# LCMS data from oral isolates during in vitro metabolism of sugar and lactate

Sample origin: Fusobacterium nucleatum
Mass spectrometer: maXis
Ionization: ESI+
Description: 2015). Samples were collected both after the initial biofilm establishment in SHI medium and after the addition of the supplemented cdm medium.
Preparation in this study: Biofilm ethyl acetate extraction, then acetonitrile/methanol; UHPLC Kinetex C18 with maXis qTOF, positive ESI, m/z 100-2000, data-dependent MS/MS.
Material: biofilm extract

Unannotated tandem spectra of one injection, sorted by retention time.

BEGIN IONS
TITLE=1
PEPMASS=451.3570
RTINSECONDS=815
147.118 37
149.028 45
184.082 40
190.024 44
249.148 37
254.987 45
323.168 40
382.346 41
406.365 41
407.324 42
434.393 39
449.226 48
449.335 349
451.354 999
END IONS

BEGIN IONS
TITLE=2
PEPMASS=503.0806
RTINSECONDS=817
116.056 134
172.113 184
173.119 56
459.318 60
460.329 85
461.337 276
462.343 68
463.354 999
464.355 320
465.360 71
500.420 81
501.334 68
501.377 50
503.074 51
END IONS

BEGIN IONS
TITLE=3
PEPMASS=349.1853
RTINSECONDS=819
168.006 66
177.018 62
177.052 75
205.044 53
206.049 74
233.081 67
249.054 70
307.266 55
327.223 73
336.150 53
337.162 58
343.993 78
347.166 62
349.181 999
END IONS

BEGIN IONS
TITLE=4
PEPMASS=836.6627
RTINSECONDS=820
150.127 54
184.073 119
305.872 71
420.330 51
420.359 80
421.334 57
441.292 98
471.095 51
652.600 132
832.663 60
833.563 59
833.640 57
834.602 62
836.659 999
END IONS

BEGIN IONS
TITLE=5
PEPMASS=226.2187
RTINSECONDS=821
111.118 93
158.097 121
158.965 80
161.966 106
183.093 102
184.205 138
186.983 106
208.180 155
226.216 999
END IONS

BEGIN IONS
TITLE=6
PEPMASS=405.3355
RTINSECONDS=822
121.063 122
153.084 118
167.993 999
184.080 118
193.087 166
197.095 115
216.942 132
231.207 130
241.190 120
253.200 115
270.970 190
294.241 124
345.238 126
405.332 979
END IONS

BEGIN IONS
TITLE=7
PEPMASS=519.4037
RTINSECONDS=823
150.127 558
151.130 535
270.310 190
365.324 183
476.301 185
477.329 582
478.339 261
478.350 481
479.346 449
480.544 217
481.362 195
517.380 217
517.459 424
519.400 999
END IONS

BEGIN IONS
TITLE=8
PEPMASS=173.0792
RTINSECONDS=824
103.049 56
135.108 106
143.076 110
145.078 54
158.093 61
159.093 30
160.095 64
173.078 999
END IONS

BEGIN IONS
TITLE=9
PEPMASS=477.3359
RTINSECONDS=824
119.085 93
181.154 78
189.169 89
207.101 86
256.263 132
287.173 78
287.284 88
308.289 83
436.399 78
459.360 81
474.419 85
475.322 137
475.397 241
477.332 999
END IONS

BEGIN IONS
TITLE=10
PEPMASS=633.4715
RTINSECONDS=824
150.126 500
361.230 133
495.443 165
513.424 266
593.455 139
595.430 145
596.462 137
630.453 357
630.586 188
631.452 749
631.519 368
631.575 261
631.588 369
633.464 999
END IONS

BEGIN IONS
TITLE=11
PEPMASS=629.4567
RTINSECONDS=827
150.128 749
173.078 529
174.082 174
327.188 158
345.206 155
359.217 174
477.401 258
560.499 220
561.506 158
609.425 171
626.433 194
626.569 196
627.434 949
629.454 999
END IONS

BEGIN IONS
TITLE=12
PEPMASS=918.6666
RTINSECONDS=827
459.318 42
461.341 59
464.104 86
465.367 88
477.403 999
478.409 206
479.395 66
479.410 43
850.675 239
851.677 176
852.677 44
872.654 83
915.742 52
918.671 60
END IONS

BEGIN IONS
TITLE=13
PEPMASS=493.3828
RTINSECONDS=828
212.106 16
213.107 19
282.278 216
283.282 50
284.292 15
304.259 27
451.352 65
453.311 22
455.328 23
490.442 25
491.335 17
491.350 22
491.443 30
493.381 999
END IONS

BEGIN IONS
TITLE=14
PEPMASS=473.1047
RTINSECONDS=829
116.054 145
143.118 82
172.116 252
199.180 334
282.279 999
283.280 244
286.038 77
429.326 103
431.335 110
433.365 94
470.470 140
471.101 427
471.347 72
473.107 354
END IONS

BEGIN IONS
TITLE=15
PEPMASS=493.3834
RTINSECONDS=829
226.954 37
282.279 157
283.282 53
319.257 36
449.339 54
451.354 73
452.363 67
453.310 52
453.356 40
490.341 41
490.440 53
491.326 45
491.434 62
493.380 999
END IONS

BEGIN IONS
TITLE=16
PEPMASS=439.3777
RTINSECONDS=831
121.098 15
133.108 16
137.131 15
167.987 17
281.218 17
282.280 23
315.140 17
397.340 17
406.352 15
419.274 19
436.353 15
437.243 22
437.347 38
439.375 999
END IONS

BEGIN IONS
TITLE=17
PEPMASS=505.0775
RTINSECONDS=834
283.263 85
418.285 201
461.337 619
462.343 345
463.353 755
464.105 121
464.359 273
465.319 82
465.371 417
466.369 111
502.278 126
502.431 74
503.345 115
503.417 999
END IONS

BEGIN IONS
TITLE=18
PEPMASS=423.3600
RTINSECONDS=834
123.122 278
147.127 278
204.094 301
211.157 315
258.226 296
267.217 315
280.213 287
285.230 292
363.296 269
394.363 328
405.353 999
406.359 337
421.241 461
421.344 661
END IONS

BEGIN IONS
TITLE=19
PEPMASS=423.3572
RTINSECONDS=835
145.102 242
147.118 156
151.152 180
197.979 174
199.149 161
225.163 156
241.194 231
255.215 213
380.399 165
405.352 220
406.347 167
421.230 235
421.345 246
423.354 999
END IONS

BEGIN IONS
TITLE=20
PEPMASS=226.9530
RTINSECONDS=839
90.974 466
116.977 450
117.074 558
142.161 999
143.956 616
158.964 433
161.965 450
167.155 333
167.176 408
182.079 383
183.091 424
185.104 350
213.154 516
225.140 466
END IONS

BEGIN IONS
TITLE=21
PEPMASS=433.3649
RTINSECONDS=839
150.128 118
154.065 127
158.964 217
159.968 118
167.993 157
169.098 125
175.148 127
226.949 239
293.115 125
373.348 180
393.971 123
416.317 131
431.336 280
433.363 999
END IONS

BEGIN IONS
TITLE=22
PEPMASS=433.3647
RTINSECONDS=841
124.022 85
158.965 80
167.993 245
184.895 80
226.952 332
240.171 107
299.956 94
320.854 86
381.358 77
426.889 92
431.286 144
431.336 207
431.453 80
433.363 999
END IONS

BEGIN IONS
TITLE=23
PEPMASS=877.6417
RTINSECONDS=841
150.125 298
189.139 105
214.965 106
216.995 105
228.058 117
371.094 121
464.359 132
471.104 206
472.310 109
473.100 108
474.108 105
748.520 106
875.648 122
877.635 999
END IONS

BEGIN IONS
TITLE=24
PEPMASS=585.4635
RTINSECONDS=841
150.127 999
151.133 157
307.311 149
310.303 116
511.377 154
543.448 193
545.262 172
545.459 187
582.354 120
582.597 210
583.414 224
583.489 314
583.599 149
585.464 421
END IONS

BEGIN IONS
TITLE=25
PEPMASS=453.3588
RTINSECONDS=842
137.061 165
145.104 180
152.027 197
172.111 336
233.230 182
243.082 162
283.184 168
301.246 165
310.319 180
415.323 182
450.378 237
450.406 269
451.361 724
453.363 999
END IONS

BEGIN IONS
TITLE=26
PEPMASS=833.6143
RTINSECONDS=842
150.128 290
180.073 121
217.103 135
241.078 97
467.310 121
627.147 101
764.512 101
794.465 159
795.470 148
830.570 166
830.708 110
831.573 145
831.635 107
833.607 999
END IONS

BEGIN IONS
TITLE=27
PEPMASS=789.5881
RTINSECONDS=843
150.131 117
158.967 75
217.101 170
240.198 72
689.566 74
725.781 76
731.615 107
746.541 91
785.497 74
786.581 77
786.652 131
787.563 75
787.611 99
789.581 999
END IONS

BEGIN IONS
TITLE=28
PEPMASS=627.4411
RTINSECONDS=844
122.099 122
136.109 185
150.129 502
357.207 148
359.206 163
421.920 120
494.563 117
584.485 150
585.463 240
586.461 137
624.411 145
625.420 385
625.546 155
627.442 999
END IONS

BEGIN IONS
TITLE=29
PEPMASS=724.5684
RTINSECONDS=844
120.970 107
150.129 992
151.127 101
196.124 95
217.112 95
283.214 106
476.367 95
617.530 104
685.423 99
686.425 97
721.520 127
722.550 110
722.593 156
724.566 999
END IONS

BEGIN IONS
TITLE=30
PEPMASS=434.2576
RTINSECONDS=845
137.131 136
157.100 111
162.046 122
167.992 951
168.993 199
169.990 212
226.950 128
266.208 113
295.215 122
414.387 132
431.395 120
431.651 136
432.354 157
434.256 999
END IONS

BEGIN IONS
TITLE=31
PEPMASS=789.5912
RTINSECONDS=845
150.127 271
150.194 99
172.113 178
217.105 150
226.952 200
227.995 104
239.136 107
324.196 99
651.428 134
740.524 96
787.590 279
787.668 112
788.033 107
789.581 999
END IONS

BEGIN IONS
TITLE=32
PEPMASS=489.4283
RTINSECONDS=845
143.120 92
167.990 95
172.117 92
199.202 96
218.916 131
226.953 134
271.242 103
324.328 100
445.346 150
448.367 128
449.339 166
451.353 151
487.410 124
489.430 999
END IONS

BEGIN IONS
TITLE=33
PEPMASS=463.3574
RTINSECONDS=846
116.054 99
158.961 153
179.105 94
195.051 155
200.164 100
200.956 100
208.028 119
239.099 97
242.284 116
419.282 95
460.393 99
461.226 124
461.340 911
463.353 999
END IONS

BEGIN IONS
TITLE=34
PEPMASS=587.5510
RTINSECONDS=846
135.105 100
150.127 728
151.132 82
165.091 81
172.117 97
485.360 110
486.366 85
511.377 90
543.448 91
584.449 104
584.511 140
585.407 123
585.468 286
587.547 999
END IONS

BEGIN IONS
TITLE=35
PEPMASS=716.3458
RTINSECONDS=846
150.127 869
151.133 225
217.104 165
300.152 172
324.134 262
356.122 317
357.110 145
358.113 150
645.541 145
648.440 174
713.516 181
713.655 170
714.612 174
716.342 999
END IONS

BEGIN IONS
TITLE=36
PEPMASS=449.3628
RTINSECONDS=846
107.965 158
137.133 136
152.017 183
168.088 160
196.117 155
224.147 173
281.217 375
282.217 224
341.212 147
407.331 311
408.328 143
411.286 138
447.345 175
449.359 999
END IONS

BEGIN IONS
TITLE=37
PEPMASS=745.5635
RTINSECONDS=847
136.114 125
150.127 897
151.130 165
158.960 112
172.115 136
187.111 112
206.101 95
308.149 153
455.134 89
625.560 88
627.494 104
743.483 109
743.562 164
745.559 999
END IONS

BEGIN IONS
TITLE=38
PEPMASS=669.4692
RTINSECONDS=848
150.127 999
151.131 287
311.291 225
312.292 201
464.111 493
466.114 460
628.426 163
629.447 187
648.619 241
666.587 199
666.639 334
667.362 185
667.638 209
669.466 691
END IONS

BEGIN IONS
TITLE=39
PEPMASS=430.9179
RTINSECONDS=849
136.114 110
158.963 324
167.993 709
206.106 145
226.952 999
233.187 116
245.231 112
289.118 130
400.360 124
405.329 116
411.360 135
416.232 157
429.326 208
429.373 114
END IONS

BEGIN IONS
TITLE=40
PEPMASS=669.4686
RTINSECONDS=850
150.126 999
151.129 307
172.112 207
311.295 431
464.112 453
465.111 178
466.110 289
629.450 278
630.464 185
631.467 226
666.511 192
666.636 446
667.453 226
669.463 644
END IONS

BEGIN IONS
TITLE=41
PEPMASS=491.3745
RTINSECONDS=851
167.994 105
172.112 93
204.081 83
206.103 105
226.949 113
303.221 82
337.304 85
342.319 81
449.373 102
451.352 111
488.420 147
489.296 84
489.422 188
491.369 999
END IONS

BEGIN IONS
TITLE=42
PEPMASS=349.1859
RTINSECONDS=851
104.997 47
136.109 69
197.965 47
239.989 67
257.197 42
260.094 53
287.162 54
293.135 46
311.181 43
334.146 41
346.256 46
347.171 168
347.208 70
349.182 999
END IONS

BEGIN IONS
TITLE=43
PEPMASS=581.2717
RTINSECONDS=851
119.085 203
150.127 999
172.116 563
242.933 218
311.209 212
377.178 253
539.425 212
578.395 261
578.487 232
578.565 276
579.420 221
579.483 473
579.565 482
581.268 650
END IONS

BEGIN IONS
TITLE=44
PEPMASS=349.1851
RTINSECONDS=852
109.011 50
150.121 55
163.051 61
167.992 99
199.095 63
273.156 72
287.207 49
305.976 30
345.871 34
347.174 43
347.210 69
347.254 82
347.286 46
349.184 999
END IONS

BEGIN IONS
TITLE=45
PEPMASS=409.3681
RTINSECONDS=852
107.086 47
107.963 40
135.120 45
173.112 39
177.126 77
185.126 43
211.142 37
228.183 38
283.241 121
284.250 40
339.208 38
392.345 38
407.358 117
409.363 999
END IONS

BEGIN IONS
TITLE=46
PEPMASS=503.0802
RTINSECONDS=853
136.111 227
172.116 179
338.347 179
418.283 239
434.399 306
460.367 189
461.336 999
462.339 545
463.353 691
464.358 291
500.425 459
501.338 289
501.412 260
501.515 229
END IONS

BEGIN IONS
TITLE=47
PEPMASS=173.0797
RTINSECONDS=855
116.049 82
121.967 59
134.090 65
135.106 59
144.087 70
145.073 33
146.084 56
148.975 71
161.120 61
171.097 81
173.078 999
END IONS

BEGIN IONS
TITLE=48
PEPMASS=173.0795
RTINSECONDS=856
133.972 45
135.102 109
146.083 94
158.091 90
159.098 105
173.080 999
END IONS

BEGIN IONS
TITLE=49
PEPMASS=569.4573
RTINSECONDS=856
150.127 178
158.966 67
226.949 112
310.300 61
362.925 64
366.143 96
525.399 59
529.353 57
566.469 88
566.564 81
567.413 157
567.459 129
567.565 81
569.452 999
END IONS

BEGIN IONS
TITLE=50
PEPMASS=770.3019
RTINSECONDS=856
150.127 650
156.138 312
172.115 698
226.951 352
372.237 330
471.306 999
472.313 325
503.273 328
632.557 882
633.558 360
634.558 338
727.486 317
767.556 421
770.295 397
END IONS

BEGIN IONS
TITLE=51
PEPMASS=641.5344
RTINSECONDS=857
136.115 122
150.127 539
172.114 127
173.078 169
357.205 136
359.217 212
570.468 175
597.451 181
598.466 292
599.473 380
600.432 158
600.475 168
639.532 199
641.531 999
END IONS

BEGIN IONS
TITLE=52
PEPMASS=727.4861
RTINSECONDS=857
150.127 999
151.132 240
178.126 133
210.096 183
314.992 133
338.157 205
339.161 197
370.127 457
402.095 168
489.333 142
724.570 306
725.555 211
725.574 394
727.478 784
END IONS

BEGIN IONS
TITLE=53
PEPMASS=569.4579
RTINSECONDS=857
136.111 59
150.128 201
158.964 49
173.144 44
242.158 44
310.310 54
366.133 63
526.411 56
566.465 69
566.567 67
567.418 80
567.493 71
567.558 45
569.453 999
END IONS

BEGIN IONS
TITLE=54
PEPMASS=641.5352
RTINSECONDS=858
136.111 118
150.127 888
151.127 146
173.082 110
355.194 97
357.202 100
359.210 182
579.509 88
597.467 311
598.461 258
599.476 235
601.500 108
639.512 101
641.531 999
END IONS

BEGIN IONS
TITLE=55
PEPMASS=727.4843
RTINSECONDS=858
136.113 178
150.127 999
151.133 184
156.135 210
172.117 145
173.080 299
213.122 136
217.103 233
314.166 149
371.190 138
724.377 169
724.567 271
725.564 275
727.483 908
END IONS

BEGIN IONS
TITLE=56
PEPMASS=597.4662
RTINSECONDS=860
136.113 142
150.127 771
151.131 178
172.119 160
311.305 154
357.187 158
554.398 136
557.474 139
594.594 394
595.270 181
595.395 177
595.443 383
595.593 265
597.460 999
END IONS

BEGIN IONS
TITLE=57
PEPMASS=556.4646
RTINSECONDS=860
150.127 325
168.992 110
282.273 123
336.921 133
352.896 165
388.390 108
553.400 225
553.442 180
553.541 196
553.641 146
554.419 322
554.476 241
554.565 249
556.463 999
END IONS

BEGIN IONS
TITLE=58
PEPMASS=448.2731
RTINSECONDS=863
150.128 88
167.994 846
168.026 99
168.998 115
169.987 242
376.214 77
404.353 96
413.201 90
421.352 80
445.336 183
445.394 92
446.356 171
446.378 153
448.273 999
END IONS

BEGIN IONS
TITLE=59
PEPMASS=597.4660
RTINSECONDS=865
150.127 999
151.131 198
172.117 274
301.991 206
311.314 218
357.179 204
526.261 176
527.251 161
594.493 194
595.374 227
595.442 489
595.483 346
595.598 170
597.465 926
END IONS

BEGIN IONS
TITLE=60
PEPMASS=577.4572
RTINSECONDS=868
122.095 160
123.117 153
150.127 703
151.131 221
180.140 139
216.186 139
277.197 160
320.000 162
404.921 148
503.432 141
574.525 496
575.458 900
575.510 402
577.450 999
END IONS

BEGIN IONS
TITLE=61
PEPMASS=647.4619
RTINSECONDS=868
150.127 999
151.130 231
248.216 98
358.206 104
359.222 259
360.222 94
361.218 113
609.451 109
644.432 123
644.598 122
645.451 423
645.493 170
645.614 160
647.462 421
END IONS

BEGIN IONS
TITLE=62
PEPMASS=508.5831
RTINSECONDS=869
226.219 210
240.232 247
254.248 668
272.256 237
282.278 861
283.277 174
300.289 379
381.331 165
465.379 144
469.351 289
487.351 147
505.450 224
506.471 505
508.581 999
END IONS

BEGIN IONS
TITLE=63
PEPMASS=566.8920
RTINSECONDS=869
150.128 212
158.964 425
222.013 180
226.954 408
294.940 208
311.296 242
362.927 411
430.911 999
523.568 187
524.206 201
526.203 217
527.418 191
563.527 208
564.548 279
END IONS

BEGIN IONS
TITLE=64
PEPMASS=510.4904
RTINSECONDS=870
150.125 199
226.211 232
254.246 942
255.248 228
272.257 439
273.263 219
282.279 999
283.279 289
300.291 510
470.351 236
471.360 265
508.396 318
508.485 500
508.580 995
END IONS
